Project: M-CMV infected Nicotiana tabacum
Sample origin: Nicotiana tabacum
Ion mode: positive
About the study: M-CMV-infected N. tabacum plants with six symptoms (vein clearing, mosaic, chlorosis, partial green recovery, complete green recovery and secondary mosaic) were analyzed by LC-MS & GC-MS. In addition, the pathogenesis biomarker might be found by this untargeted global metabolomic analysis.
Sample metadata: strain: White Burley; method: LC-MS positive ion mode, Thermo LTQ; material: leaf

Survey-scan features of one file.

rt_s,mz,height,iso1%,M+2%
39,114.9,3.2e4,-,-
39,189.0,2.4e4,-,-
39,426.2,1.7e4,-,-
39,827.4,1.6e4,-,-
39,584.7,1.4e4,-,-
39,891.8,1.3e4,-,-
39,237.4,1.2e4,-,-
39,812.8,1.1e4,57,-
39,619.8,1.0e4,-,-
39,265.2,9.9e3,-,-
39,592.1,9.9e3,-,-
39,311.1,4.1e4,-,-
39,210.1,3.2e4,-,-
39,173.1,2.8e4,-,-
40,321.1,4.3e4,-,-
40,201.1,4.1e4,-,-
40,320.4,1.4e4,-,-
41,89.0,3.8e4,-,-
41,307.1,2.6e4,-,-
41,334.1,2.4e4,-,-
41,355.4,2.1e4,-,-
41,266.3,2.3e4,27,-
41,246.3,4.6e4,-,-
41,335.0,3.4e4,15,-
42,151.1,4.1e4,-,-
42,375.1,3.6e4,-,-
42,141.1,3.5e4,-,-
42,285.4,2.8e4,-,-
42,332.2,2.5e4,-,-
42,265.1,1.6e4,-,-
42,350.1,1.3e4,27,-
42,140.1,1.3e4,-,-
42,97.0,1.1e4,-,-
42,258.2,1.1e4,-,-
42,166.1,5.4e4,-,-
42,145.1,4.4e4,-,-
42,114.0,4.0e4,-,-
42,177.1,2.8e4,-,-
42,220.1,2.0e4,-,-
42,268.1,1.7e4,-,-
